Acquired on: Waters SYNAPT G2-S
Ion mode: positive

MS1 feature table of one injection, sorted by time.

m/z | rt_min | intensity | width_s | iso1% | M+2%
157.047 | 1.04 | 1.0e3 | 25 | - | -
224.053 | 1.04 | 9.7e2 | 20 | - | -
200.091 | 1.04 | 9.2e2 | 15 | - | -
227.103 | 1.04 | 9.2e2 | 28 | - | -
168.981 | 1.04 | 8.0e2 | 15 | - | -
350.122 | 1.04 | 6.9e2 | 20 | - | -
232.985 | 1.04 | 5.7e2 | 40 | - | -
194.960 | 1.10 | 1.9e3 | 15 | - | -
101.059 | 1.10 | 1.8e3 | 23 | - | -
240.086 | 1.10 | 1.7e3 | 23 | - | -
222.073 | 1.10 | 1.6e3 | 15 | - | -
383.093 | 1.10 | 1.6e3 | 23 | - | -
353.083 | 1.10 | 1.4e3 | 32 | - | -
230.011 | 1.10 | 1.3e3 | 15 | - | -
197.006 | 1.10 | 1.2e3 | 28 | - | -
177.066 | 1.10 | 8.5e2 | 23 | - | -
205.097 | 1.10 | 4.5e2 | 16 | - | -
303.071 | 1.18 | 2.1e3 | 28 | - | -
112.051 | 1.18 | 1.5e3 | 37 | - | -
168.029 | 1.18 | 1.5e3 | 23 | - | -
230.138 | 1.18 | 1.4e3 | 20 | - | -
163.087 | 1.18 | 1.4e3 | 23 | - | -
236.016 | 1.18 | 1.4e3 | 16 | - | -
213.123 | 1.18 | 1.1e3 | 36 | - | -
280.095 | 1.18 | 5.4e2 | 28 | - | -
168.102 | 1.18 | 5.3e2 | 33 | - | -
121.076 | 1.18 | 5.0e2 | 31 | - | -
135.091 | 1.18 | 4.8e2 | 16 | - | -
241.081 | 1.18 | 3.9e2 | 15 | - | -
288.120 | 1.23 | 1.8e3 | 41 | - | -
198.074 | 1.23 | 1.7e3 | 20 | - | -
169.097 | 1.23 | 1.5e3 | 13 | - | -
191.036 | 1.23 | 1.4e3 | 16 | - | -
184.096 | 1.23 | 1.3e3 | 20 | - | -
230.101 | 1.23 | 1.3e3 | 20 | - | -
269.109 | 1.23 | 1.2e3 | 16 | - | -
167.081 | 1.23 | 1.2e3 | 25 | - | -
267.077 | 1.23 | 9.1e2 | 25 | - | -
336.118 | 1.23 | 4.2e2 | 25 | - | -
220.097 | 1.23 | 3.6e2 | 20 | - | -
185.092 | 1.31 | 1.9e3 | 20 | - | -
149.071 | 1.31 | 1.3e3 | 20 | - | -
222.037 | 1.31 | 1.1e3 | 20 | - | -
193.930 | 1.31 | 6.0e2 | 40 | - | -
347.032 | 1.31 | 5.4e2 | 28 | - | -
153.911 | 1.31 | 5.0e2 | 31 | - | -
110.009 | 1.31 | 4.8e2 | 40 | - | -
218.928 | 1.31 | 4.7e2 | 28 | - | -
177.957 | 1.31 | 4.1e2 | 23 | - | -
166.959 | 1.31 | 3.1e2 | 21 | - | -
167.917 | 1.31 | 2.9e2 | 20 | - | -
151.061 | 1.37 | 1.4e3 | 16 | - | -
413.265 | 1.37 | 8.6e2 | 43 | - | -
182.044 | 1.37 | 7.7e2 | 23 | - | -
269.159 | 1.37 | 7.3e2 | 23 | - | -
190.933 | 1.37 | 5.6e2 | 28 | - | -
385.114 | 1.37 | 5.5e2 | 25 | - | -
310.126 | 1.37 | 5.0e2 | 15 | - | -
189.013 | 1.37 | 4.3e2 | 20 | - | -
406.094 | 1.37 | 4.1e2 | 25 | - | -
108.044 | 1.45 | 2.0e3 | 20 | - | -
104.071 | 1.45 | 1.7e3 | 16 | - | -
135.056 | 1.45 | 6.2e2 | 15 | - | -
144.992 | 1.45 | 4.2e2 | 28 | - | -
209.927 | 1.45 | 3.7e2 | 20 | - | -
309.178 | 1.45 | 3.5e2 | 36 | - | -
250.959 | 1.51 | 1.3e3 | 15 | - | -
187.108 | 1.51 | 1.3e3 | 15 | - | -
151.922 | 1.51 | 7.5e2 | 31 | - | -
381.018 | 1.51 | 5.4e2 | 20 | - | -
158.060 | 1.56 | 2.1e3 | 28 | - | -
195.912 | 1.56 | 1.9e3 | 36 | - | -
186.056 | 1.56 | 1.0e3 | 23 | - | -
182.996 | 1.56 | 9.6e2 | 28 | - | -
141.959 | 1.56 | 7.7e2 | 40 | - | -
126.971 | 1.56 | 7.3e2 | 40 | - | -
159.957 | 1.56 | 6.0e2 | 31 | - | -
223.907 | 1.56 | 3.1e2 | 20 | - | -
242.046 | 1.64 | 2.0e3 | 25 | - | -
128.070 | 1.64 | 1.6e3 | 16 | - | -
137.988 | 1.64 | 1.4e3 | 44 | - | -
159.065 | 1.64 | 1.4e3 | 20 | - | -
113.964 | 1.64 | 1.3e3 | 53 | - | -
205.052 | 1.64 | 1.3e3 | 20 | - | -
160.097 | 1.70 | 1.9e3 | 28 | - | -
144.066 | 1.70 | 1.5e3 | 13 | - | -
221.065 | 1.70 | 1.4e3 | 13 | - | -
380.094 | 1.84 | 2.0e3 | 34 | - | -
210.075 | 1.84 | 2.0e3 | 32 | - | -
125.071 | 1.84 | 1.7e3 | 33 | - | -
122.060 | 1.84 | 1.1e3 | 54 | - | -
378.079 | 1.92 | 2.0e3 | 29 | - | -
162.091 | 1.92 | 1.9e3 | 25 | - | -
216.066 | 1.92 | 1.8e3 | 20 | - | -
264.086 | 1.98 | 1.9e3 | 74 | - | -
294.133 | 1.98 | 1.9e3 | 29 | - | -
413.104 | 1.98 | 1.9e3 | 34 | - | -
282.132 | 1.98 | 1.4e3 | 36 | - | -
410.141 | 1.98 | 1.2e3 | 25 | - | -
164.038 | 1.98 | 1.0e3 | 25 | - | -
230.117 | 2.04 | 2.0e3 | 32 | - | -
369.114 | 2.04 | 1.9e3 | 41 | - | -
385.109 | 2.04 | 1.9e3 | 32 | - | -
410.108 | 2.04 | 1.9e3 | 29 | - | -
187.075 | 2.04 | 1.8e3 | 32 | - | -
251.089 | 2.04 | 1.8e3 | 54 | - | -
238.143 | 2.04 | 1.7e3 | 20 | - | -
351.106 | 2.04 | 1.7e3 | 36 | - | -
304.117 | 2.04 | 1.7e3 | 61 | - | -
186.055 | 2.04 | 1.6e3 | 29 | - | -
193.096 | 2.04 | 1.6e3 | 29 | - | -
411.124 | 2.04 | 1.6e3 | 32 | - | -
208.133 | 2.04 | 1.5e3 | 25 | - | -
175.075 | 2.04 | 1.4e3 | 74 | - | -
161.060 | 2.04 | 1.3e3 | 57 | - | -
260.091 | 2.12 | 2.1e3 | 61 | - | -
261.073 | 2.12 | 1.9e3 | 49 | - | -
394.112 | 2.12 | 1.5e3 | 37 | - | -
220.133 | 2.12 | 1.5e3 | 20 | - | -
265.068 | 2.18 | 2.1e3 | 37 | - | -
235.058 | 2.18 | 1.9e3 | 49 | - | -
213.110 | 2.18 | 1.6e3 | 24 | - | -
117.070 | 2.18 | 1.6e3 | 12 | - | -
318.135 | 2.26 | 2.0e3 | 17 | - | -
135.080 | 2.26 | 1.7e3 | 57 | - | -
429.171 | 2.26 | 1.6e3 | 34 | - | -
141.069 | 2.26 | 1.1e3 | 57 | - | -
293.099 | 2.26 | 1.1e3 | 41 | - | -
421.109 | 2.32 | 1.7e3 | 54 | - | -
223.108 | 2.32 | 1.5e3 | 29 | - | -
249.074 | 2.40 | 1.9e3 | 54 | - | -
277.106 | 2.40 | 1.8e3 | 44 | - | -
277.068 | 2.40 | 1.3e3 | 57 | - | -
351.140 | 2.40 | 1.3e3 | 24 | - | -
179.106 | 2.46 | 1.9e3 | 20 | - | -
427.191 | 2.46 | 1.5e3 | 29 | - | -
335.147 | 2.52 | 2.0e3 | 12 | - | -
249.110 | 2.52 | 2.0e3 | 70 | - | -
253.104 | 2.52 | 1.6e3 | 32 | - | -
405.079 | 2.52 | 1.5e3 | 25 | - | -
295.116 | 2.52 | 1.4e3 | 34 | - | -
255.120 | 2.52 | 1.4e3 | 57 | - | -
453.134 | 2.52 | 1.1e3 | 57 | - | -
403.098 | 2.60 | 2.0e3 | 25 | - | -
439.154 | 2.60 | 1.0e3 | 21 | - | -
331.135 | 2.60 | 9.6e2 | 21 | - | -
290.138 | 2.60 | 9.0e2 | 29 | - | -
149.096 | 2.66 | 1.5e3 | 49 | - | -
293.136 | 2.66 | 1.4e3 | 57 | - | -
157.086 | 2.66 | 1.4e3 | 17 | - | -
291.120 | 2.66 | 1.4e3 | 24 | - | -
203.069 | 2.66 | 1.3e3 | 37 | - | -
419.092 | 2.66 | 1.3e3 | 49 | - | -
273.113 | 2.66 | 1.1e3 | 37 | - | -
477.135 | 2.66 | 1.0e3 | 21 | - | -
435.122 | 2.66 | 1.0e3 | 37 | - | -
451.155 | 2.66 | 7.3e2 | 45 | - | -
453.170 | 2.66 | 7.2e2 | 50 | - | -
272.090 | 2.66 | 7.0e2 | 32 | - | -
285.110 | 2.66 | 6.0e2 | 29 | - | -
433.110 | 2.74 | 1.4e3 | 33 | - | -
245.079 | 2.74 | 1.2e3 | 90 | - | -
290.142 | 2.74 | 1.0e3 | 33 | - | -
371.130 | 2.74 | 8.8e2 | 41 | - | -
346.130 | 2.80 | 1.3e3 | 17 | - | -
173.096 | 2.80 | 6.3e2 | 57 | - | -
153.066 | 2.80 | 5.0e2 | 44 | - | -
145.102 | 2.88 | 1.7e3 | 48 | - | -
209.129 | 2.88 | 1.6e3 | 40 | - | -
388.231 | 2.88 | 1.5e3 | 25 | - | -
165.070 | 2.88 | 1.1e3 | 28 | - | -
159.117 | 2.88 | 1.1e3 | 33 | - | -
107.085 | 2.88 | 9.2e2 | 49 | - | -
121.101 | 2.88 | 8.6e2 | 37 | - | -
157.101 | 2.88 | 8.0e2 | 33 | - | -
339.141 | 2.88 | 7.5e2 | 28 | - | -
295.151 | 2.94 | 1.7e3 | 49 | - | -
169.086 | 2.94 | 1.3e3 | 40 | - | -
417.113 | 2.94 | 1.1e3 | 32 | - | -
237.070 | 2.94 | 5.8e2 | 20 | - | -
219.101 | 2.99 | 2.0e3 | 53 | - | -
316.117 | 2.99 | 4.7e2 | 37 | - | -
266.137 | 2.99 | 4.6e2 | 20 | - | -
231.063 | 3.07 | 1.5e3 | 32 | - | -
405.113 | 3.07 | 1.5e3 | 28 | - | -
227.126 | 3.07 | 1.3e3 | 21 | - | -
337.161 | 3.07 | 1.1e3 | 57 | - | -
407.134 | 3.07 | 1.0e3 | 40 | - | -
235.132 | 3.07 | 1.0e3 | 62 | - | -
178.085 | 3.07 | 8.4e2 | 32 | - | -
183.065 | 3.07 | 7.5e2 | 32 | - | -
275.127 | 3.07 | 7.0e2 | 60 | - | -
447.124 | 3.07 | 6.4e2 | 42 | - | -
315.084 | 3.07 | 5.8e2 | 40 | - | -
123.081 | 3.13 | 2.0e3 | 21 | - | -
469.166 | 3.13 | 1.5e3 | 17 | - | -
303.083 | 3.13 | 7.4e2 | 20 | - | -
311.145 | 3.21 | 2.1e3 | 28 | - | -
411.163 | 3.21 | 7.7e2 | 23 | - | -
370.127 | 3.21 | 7.3e2 | 24 | - | -
